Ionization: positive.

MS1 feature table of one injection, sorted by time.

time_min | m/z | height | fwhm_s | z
12.63 | 258.894 | 1.4e1 | 7 | -
12.64 | 125.967 | 1.9e1 | 3 | -
12.65 | 165.986 | 3.4e1 | 8 | -
12.66 | 512.418 | 5.8e1 | 4 | -
12.66 | 159.968 | 1.1e1 | 2 | -
12.66 | 180.975 | 5.1e0 | 5 | -
12.67 | 143.964 | 6.1e1 | 5 | -
12.67 | 517.361 | 4.1e1 | 3 | -
12.67 | 433.226 | 2.1e1 | 5 | -
12.67 | 179.010 | 1.2e1 | 6 | -
12.67 | 109.022 | 4.1e0 | 4 | -
12.68 | 109.969 | 8.4e0 | 3 | -
12.68 | 101.965 | 6.1e0 | 5 | -
12.69 | 111.521 | 5.0e1 | 25 | -
12.69 | 111.975 | 1.6e1 | 4 | -
12.71 | 112.962 | 8.6e0 | 7 | -
12.71 | 101.003 | 8.0e0 | 6 | -
12.72 | 124.959 | 1.8e1 | 10 | -
12.72 | 110.520 | 1.1e1 | 6 | -
12.72 | 114.073 | 1.0e1 | 4 | -
12.72 | 188.973 | 6.1e0 | 2 | -
12.73 | 182.971 | 9.1e1 | 4 | -
12.73 | 184.990 | 6.6e1 | 7 | -
12.74 | 223.990 | 5.3e1 | 5 | -
12.74 | 128.956 | 2.9e1 | 5 | -
12.74 | 149.032 | 1.6e1 | 3 | -
12.74 | 109.513 | 6.1e0 | 6 | -
12.74 | 108.961 | 1.9e1 | 2 | -
12.75 | 186.954 | 2.2e1 | 4 | -
12.75 | 498.288 | 8.1e0 | 5 | -
12.76 | 158.967 | 6.1e1 | 6 | -
12.76 | 165.987 | 4.6e1 | 12 | -
12.76 | 112.517 | 3.1e1 | 8 | -
12.76 | 363.317 | 2.5e1 | 4 | -
12.76 | 547.295 | 5.1e0 | 5 | -
12.77 | 112.520 | 3.5e1 | 6 | -
12.78 | 109.969 | 1.0e1 | 3 | -
12.78 | 108.521 | 5.1e0 | 6 | -
12.79 | 117.963 | 1.4e1 | 4 | -
12.79 | 101.504 | 1.0e1 | 9 | -
12.79 | 430.330 | 3.2e1 | 5 | -
12.79 | 126.966 | 1.5e1 | 7 | -
12.79 | 522.360 | 5.1e0 | 5 | -
12.82 | 100.014 | 1.8e1 | 3 | -
12.82 | 102.034 | 5.1e0 | 2 | -
12.83 | 473.342 | 6.2e1 | 7 | -
12.83 | 146.957 | 6.8e0 | 4 | -
12.84 | 186.972 | 5.5e1 | 7 | -
12.84 | 115.967 | 3.4e1 | 9 | -
12.84 | 556.457 | 1.6e1 | 3 | -
12.85 | 113.967 | 5.3e1 | 5 | -
12.85 | 386.303 | 2.9e1 | 4 | -
12.85 | 111.521 | 6.5e1 | 15 | -
12.85 | 128.954 | 2.6e1 | 11 | -
12.86 | 143.966 | 6.4e1 | 6 | -
12.86 | 149.993 | 1.7e1 | 7 | -
12.86 | 102.506 | 5.1e0 | 5 | -
12.87 | 112.516 | 3.1e1 | 4 | -
12.87 | 127.970 | 8.6e0 | 3 | -
12.87 | 518.378 | 7.1e0 | 6 | -
12.89 | 142.984 | 2.9e1 | 7 | -
12.89 | 144.984 | 1.8e1 | 6 | -
12.90 | 108.027 | 1.4e1 | 4 | -
12.90 | 109.966 | 1.2e1 | 2 | -
12.90 | 159.961 | 1.1e1 | 4 | -
12.90 | 112.520 | 4.1e1 | 4 | -
12.90 | 143.004 | 1.4e1 | 4 | -
12.90 | 114.966 | 1.3e1 | 2 | -
12.90 | 155.972 | 1.2e1 | 4 | -
12.91 | 113.965 | 4.8e1 | 9 | -
12.91 | 341.266 | 3.7e1 | 4 | -
12.91 | 241.889 | 3.2e1 | 4 | -
12.91 | 424.365 | 2.5e1 | 4 | -
12.92 | 140.998 | 5.1e1 | 9 | -
12.93 | 179.000 | 1.4e1 | 5 | -
12.93 | 109.019 | 7.1e0 | 4 | -
12.93 | 497.299 | 6.1e0 | 4 | -
12.95 | 141.959 | 7.1e1 | 7 | -
12.95 | 140.954 | 3.2e1 | 6 | -
12.95 | 101.069 | 2.3e1 | 2 | -
12.95 | 156.996 | 1.7e1 | 5 | -
12.95 | 155.977 | 1.6e1 | 4 | -
12.95 | 151.983 | 1.1e1 | 4 | -
12.95 | 313.144 | 5.1e0 | 3 | -
12.95 | 154.976 | 6.0e1 | 12 | -
12.95 | 158.967 | 5.3e1 | 7 | -
12.95 | 115.969 | 4.4e1 | 6 | -
12.95 | 172.993 | 1.6e1 | 4 | -
12.95 | 108.017 | 1.2e1 | 3 | -
12.95 | 339.158 | 8.1e0 | 5 | -
12.96 | 100.008 | 1.9e1 | 3 | -
12.97 | 113.014 | 3.2e1 | 6 | -
12.98 | 532.369 | 1.5e1 | 4 | -
12.98 | 284.913 | 1.2e1 | 4 | -
12.99 | 109.968 | 1.2e1 | 4 | -
13.00 | 874.568 | 9.1e0 | 6 | -
13.00 | 242.883 | 5.1e0 | 5 | -
13.01 | 186.977 | 5.6e1 | 10 | -
13.01 | 125.965 | 1.9e1 | 4 | -
13.01 | 114.020 | 9.1e0 | 5 | -
